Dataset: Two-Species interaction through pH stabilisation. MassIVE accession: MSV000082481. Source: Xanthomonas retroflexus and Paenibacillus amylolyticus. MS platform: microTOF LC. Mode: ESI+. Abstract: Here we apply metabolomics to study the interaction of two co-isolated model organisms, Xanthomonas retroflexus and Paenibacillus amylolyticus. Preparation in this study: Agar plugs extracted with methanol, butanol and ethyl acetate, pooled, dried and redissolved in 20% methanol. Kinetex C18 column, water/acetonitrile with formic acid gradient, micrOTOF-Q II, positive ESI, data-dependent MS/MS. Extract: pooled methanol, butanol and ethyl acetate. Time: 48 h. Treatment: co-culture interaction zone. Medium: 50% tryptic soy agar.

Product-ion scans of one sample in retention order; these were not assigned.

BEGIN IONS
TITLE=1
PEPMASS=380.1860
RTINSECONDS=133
112.095 5
130.058 18
183.134 11
195.081 6
200.155 13
211.147 8
213.092 19
227.120 16
255.114 18
272.139 100
273.144 16
315.179 61
316.181 9
375.182 28
376.186 7
END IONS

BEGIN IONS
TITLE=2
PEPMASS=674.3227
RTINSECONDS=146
127.096 4
143.092 3
147.084 7
155.090 4
171.087 8
187.113 6
189.098 3
205.102 6
227.105 3
233.135 12
244.135 100
245.134 13
260.128 5
261.129 10
268.166 7
284.128 3
407.196 3
408.194 3
499.264 3
504.248 9
505.249 4
506.252 3
END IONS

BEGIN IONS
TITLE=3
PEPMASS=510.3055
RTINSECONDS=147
116.081 6
127.094 8
171.085 7
171.157 14
197.127 5
199.150 18
213.129 100
214.129 16
END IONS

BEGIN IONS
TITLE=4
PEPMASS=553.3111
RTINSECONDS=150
147.084 9
183.156 10
211.150 20
212.152 3
215.146 5
227.110 7
244.134 100
245.137 12
272.165 2
292.208 3
310.215 3
343.199 2
END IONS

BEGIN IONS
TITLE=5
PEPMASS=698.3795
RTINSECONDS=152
171.110 8
183.154 40
199.115 11
211.149 42
215.144 9
217.125 59
218.129 9
228.177 7
244.135 7
268.168 27
294.187 19
300.160 6
312.197 100
313.199 18
318.169 45
319.176 7
365.218 7
383.233 13
482.296 7
510.292 6
528.302 27
529.306 10
END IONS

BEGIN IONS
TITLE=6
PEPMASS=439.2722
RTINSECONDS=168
98.066 3
126.061 5
171.079 2
183.155 12
195.113 3
211.151 11
229.159 100
230.166 13
326.211 57
327.212 12
END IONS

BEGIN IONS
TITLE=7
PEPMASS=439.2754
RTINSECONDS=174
98.069 3
126.065 3
183.156 24
195.115 2
211.150 18
212.153 3
229.160 100
230.165 13
326.212 52
327.214 13
END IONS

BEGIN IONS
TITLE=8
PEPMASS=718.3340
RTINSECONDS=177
120.092 4
127.094 5
143.093 5
147.084 4
155.096 5
171.083 11
187.113 4
203.129 11
211.136 3
217.138 5
231.121 15
244.133 56
245.129 21
268.139 4
302.164 7
325.160 4
341.185 100
342.188 22
357.183 4
404.159 4
454.223 4
488.259 5
END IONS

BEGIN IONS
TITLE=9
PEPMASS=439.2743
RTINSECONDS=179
98.069 3
126.065 3
183.156 17
195.118 3
211.150 15
212.156 2
229.160 100
230.164 13
326.212 57
327.214 12
END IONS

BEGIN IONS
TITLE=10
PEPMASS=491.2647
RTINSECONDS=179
120.089 7
136.084 22
183.150 5
227.109 5
229.160 100
230.161 11
235.149 25
236.146 5
244.132 8
245.135 9
263.144 6
END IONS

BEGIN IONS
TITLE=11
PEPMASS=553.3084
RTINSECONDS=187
155.121 7
183.124 3
195.117 3
200.145 24
201.132 2
228.140 7
229.159 100
230.163 10
263.143 6
325.189 2
326.211 94
327.212 17
328.212 2
360.191 4
END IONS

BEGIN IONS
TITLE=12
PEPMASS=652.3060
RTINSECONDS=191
136.085 7
155.088 2
171.086 3
183.155 13
189.095 3
211.150 21
212.149 4
229.160 4
233.135 11
261.126 9
279.139 100
280.144 14
356.201 4
374.206 8
375.208 3
442.199 7
443.201 2
471.260 3
END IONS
